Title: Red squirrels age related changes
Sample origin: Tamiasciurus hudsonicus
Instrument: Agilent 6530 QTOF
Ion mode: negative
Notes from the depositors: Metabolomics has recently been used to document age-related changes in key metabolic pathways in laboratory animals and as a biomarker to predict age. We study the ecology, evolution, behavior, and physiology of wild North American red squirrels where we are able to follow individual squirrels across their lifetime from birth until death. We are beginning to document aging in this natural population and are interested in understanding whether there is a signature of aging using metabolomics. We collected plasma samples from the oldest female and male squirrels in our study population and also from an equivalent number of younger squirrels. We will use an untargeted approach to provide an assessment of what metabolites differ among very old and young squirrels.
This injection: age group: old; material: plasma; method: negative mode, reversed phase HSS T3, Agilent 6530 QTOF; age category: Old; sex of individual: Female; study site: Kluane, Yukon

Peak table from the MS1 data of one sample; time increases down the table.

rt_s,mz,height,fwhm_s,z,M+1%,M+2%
1315,153.869,3.7e3,3,-,-,-
1315,494.109,3.5e3,3,-,-,-
1315,845.373,3.3e3,3,-,-,-
1315,440.195,2.6e3,3,-,-,-
1315,503.074,2.6e3,3,-,-,-
1315,155.865,2.6e3,3,-,-,-
1315,534.094,2.4e3,4,-,-,-
1315,610.246,1.7e3,7,-,-,-
1315,458.080,1.6e3,5,-,-,-
1315,357.264,6.9e3,5,1,25,-
1315,134.893,3.7e3,64,1,18,-
1315,835.351,2.9e3,3,1,73,63
1315,478.294,2.3e3,7,-,-,-
1315,298.400,1.5e3,6,-,-,-
1315,418.155,1.5e3,5,-,-,-
1316,531.135,3.5e3,5,-,-,-
1316,765.418,2.6e3,5,1,66,-
1316,422.110,2.6e3,4,-,-,-
1316,450.265,1.6e3,5,-,-,-
1316,635.382,1.5e3,4,1,57,-
1316,790.560,6.8e3,5,1,46,-
1316,349.238,5.4e3,4,1,25,-
1316,271.227,5.0e3,4,1,22,-
1316,447.189,3.6e3,5,-,-,-
1316,397.173,3.2e3,5,1,32,-
1316,506.128,3.2e3,4,-,-,-
1316,619.293,2.9e3,14,-,-,-
1316,617.476,2.2e3,3,1,39,-
1316,928.515,1.8e3,13,-,-,-
1316,858.525,1.5e3,3,-,-,-
1316,938.512,1.5e3,8,-,-,-
1316,595.286,1.5e3,4,-,-,-
1317,369.214,4.0e3,6,-,-,-
1317,229.181,2.8e3,12,1,28,-
1317,433.221,2.1e3,7,-,-,-
1317,427.197,1.7e3,12,-,-,-
1317,606.310,3.6e3,3,1,39,-
1317,922.559,3.4e3,14,1,46,-
1317,185.191,3.3e3,11,-,-,-
1317,465.283,3.1e3,3,-,-,-
1317,401.251,1.5e3,4,-,-,-
1318,429.300,9.3e3,3,1,31,23
1318,475.305,9.1e3,3,1,24,-
1318,257.177,5.5e3,10,1,16,-
1318,433.295,2.4e3,4,-,-,-
1318,934.554,2.2e3,6,1,62,65
1318,497.296,2.1e3,3,-,-,-
1318,381.256,1.9e3,5,-,-,-
1318,926.510,1.6e3,17,1,60,-
1318,893.553,1.7e3,4,-,-,-
1318,910.521,1.6e3,17,1,57,89
1319,920.546,4.7e3,14,1,60,-
1319,487.305,3.8e3,4,-,-,-
1319,904.517,3.5e3,11,1,52,-
1319,882.518,1.8e3,4,-,-,-
1319,363.217,4.8e3,6,-,-,-
1319,293.213,3.2e3,4,-,-,-
1319,319.226,3.1e3,9,-,-,-
1319,619.416,1.7e3,4,-,-,-
1320,816.573,4.8e3,3,-,-,-
1320,896.527,3.6e3,3,-,-,-
1320,814.557,3.5e3,4,1,53,-
1320,622.292,6.0e3,4,-,-,-
1320,700.309,5.3e3,4,1,30,-
1320,624.291,2.6e3,3,-,-,-
1320,694.290,2.5e3,4,1,44,-
1320,635.410,1.7e3,3,-,-,-
1320,768.296,1.5e3,4,-,-,-
1321,504.309,7.3e3,3,1,33,-
1321,636.263,6.9e3,4,1,35,-
1321,650.280,5.6e3,4,1,49,-
1321,424.156,2.5e3,5,-,-,-
1321,389.254,1.9e3,2,-,-,-
1321,570.363,1.7e3,4,-,-,-
1321,690.276,1.7e3,4,-,-,-
1321,173.926,4.1e3,7,-,-,-
1321,836.534,1.9e3,3,-,-,-
1321,134.865,1.8e3,9,-,-,-
1322,995.608,3.5e3,3,1,58,30
1322,733.450,2.5e3,5,-,-,-
1322,110.976,2.0e3,91,-,-,-
1322,519.296,1.8e3,3,-,-,-
1322,283.229,1.7e3,6,-,-,-
1322,495.326,1.5e3,4,-,-,-
1322,119.036,6.7e3,7,-,-,-
1322,314.119,5.9e3,3,1,34,-
1322,612.319,4.4e3,3,1,41,-
1322,507.322,4.0e3,4,1,25,-
1322,129.937,3.8e3,6,-,-,-
1322,544.272,3.5e3,4,-,-,-
1322,285.118,2.7e3,3,-,-,-
1322,379.265,2.6e3,7,-,-,-
1322,466.294,2.2e3,4,-,-,-
1322,179.056,2.2e3,7,-,-,-
1322,385.216,2.0e3,4,-,-,-
1322,553.328,1.9e3,6,-,-,-
1322,117.928,1.9e3,12,-,-,-
1322,368.245,1.9e3,6,-,-,-
1322,215.032,1.8e3,6,-,-,-
1322,98.939,1.7e3,12,-,-,-
1322,598.248,1.5e3,3,-,-,-
1323,617.405,7.8e3,3,1,39,19
1323,381.260,7.1e3,5,1,24,-
1323,656.320,4.2e3,4,1,45,-
1323,309.178,3.7e3,6,1,21,61
1323,731.447,2.2e3,7,1,72,-
1323,128.950,2.0e3,11,-,-,-
1323,741.476,2.0e3,4,-,-,-
1323,248.961,1.9e3,12,-,-,-
1323,498.317,1.9e3,4,-,-,-
1323,840.485,1.9e3,2,-,-,-
1323,539.324,1.8e3,4,-,-,-
1323,953.539,1.6e3,10,-,-,-
1323,542.291,1.5e3,7,-,-,-
1323,800.456,2.9e3,2,1,55,63
1323,668.376,2.6e3,5,-,-,-
1323,856.478,1.9e3,7,-,-,-
1323,583.331,1.9e3,5,-,-,-
1324,736.407,4.1e3,6,1,41,-
1324,524.278,3.2e3,3,-,-,-
1324,119.908,2.8e3,11,-,-,-
1324,827.431,1.8e3,4,-,-,-
1324,754.410,1.7e3,5,-,-,-
1324,307.154,1.5e3,2,-,-,-
1324,768.429,8.2e3,4,1,42,24
1324,163.897,3.5e3,10,-,-,-
1324,754.417,1.8e3,7,-,-,-
1324,930.528,1.7e3,10,-,-,-
1324,499.317,1.6e3,3,-,-,-
1324,932.537,1.6e3,24,1,59,-
1325,552.327,2.9e3,4,-,-,-
1325,389.251,2.5e3,3,-,-,-
1325,529.324,2.4e3,5,-,-,-
1325,790.426,2.0e3,6,1,54,-
1325,397.259,2.0e3,4,-,-,-
1325,733.436,1.7e3,3,-,-,-
1325,742.423,1.5e3,3,-,-,-
1325,890.537,7.0e3,11,1,48,-
1325,824.455,4.1e3,5,1,51,31
1325,389.163,3.4e3,5,-,-,-
1325,792.431,2.5e3,7,1,58,69
1325,758.409,2.2e3,5,1,42,95
1325,838.458,2.1e3,7,1,56,-
1325,784.428,2.0e3,6,1,57,92
1325,724.399,1.9e3,4,1,47,47
1325,752.404,1.8e3,5,1,59,-
1325,840.471,1.7e3,2,-,-,-
1325,882.506,1.7e3,6,1,62,90
1326,335.221,5.6e3,4,-,-,-
1326,892.549,4.5e3,5,1,50,-
1326,766.416,3.4e3,4,1,47,-
1326,309.174,3.2e3,5,-,-,-
1326,822.440,3.1e3,5,1,47,-
1326,878.490,2.8e3,6,1,48,78
1326,407.283,2.3e3,7,-,-,-
1326,808.438,2.2e3,7,-,-,-
1326,854.460,2.2e3,5,1,46,-
1326,569.356,2.1e3,5,-,-,-
1326,279.166,2.0e3,6,-,-,-
1326,369.234,2.0e3,4,-,-,-
1326,750.412,1.9e3,5,-,-,-
1326,798.438,1.9e3,4,1,60,-
1326,828.438,1.8e3,3,-,-,-
1326,814.435,1.7e3,4,-,-,-
1326,782.427,1.6e3,6,1,56,-
1326,812.431,1.6e3,5,-,-,-
1326,820.434,1.6e3,3,-,-,-
1326,732.415,1.6e3,3,-,-,-
1326,956.517,1.6e3,6,-,-,-
1326,575.356,1.6e3,2,-,-,-
1326,780.426,1.5e3,10,-,-,-
1326,887.551,4.4e3,18,-,-,-
1326,718.392,3.7e3,3,1,42,-
1326,806.439,1.9e3,6,-,-,-
1326,582.341,1.8e3,5,-,-,-
1326,426.174,1.6e3,4,-,-,-
1327,269.212,5.2e3,3,-,-,-
1327,622.296,4.4e3,3,-,-,-
1327,700.312,3.5e3,3,-,-,-
1327,664.382,3.5e3,3,-,-,-
1327,814.550,1.5e3,3,-,-,-
1327,650.278,7.5e3,5,1,40,-
1327,227.201,6.8e3,3,1,14,-
1327,636.262,5.7e3,6,1,45,16
1327,841.510,3.9e3,5,-,-,-
1327,433.240,3.6e3,2,-,-,-
1327,213.186,2.7e3,5,-,-,-
1327,609.364,2.0e3,5,-,-,-
1327,621.363,1.8e3,3,-,-,-
1328,790.526,2.9e3,3,-,-,-
1328,239.165,8.6e3,3,-,-,-
1328,701.447,4.9e3,3,-,-,-
1328,816.573,3.4e3,4,-,-,-
1328,403.143,3.1e3,4,1,23,-
1328,699.433,2.2e3,3,-,-,-
1328,703.445,2.2e3,2,-,-,-
1328,383.223,2.2e3,4,-,-,-
1328,447.193,2.1e3,3,-,-,-
1328,300.417,1.7e3,4,-,-,-
1329,955.708,8.8e3,2,1,58,47
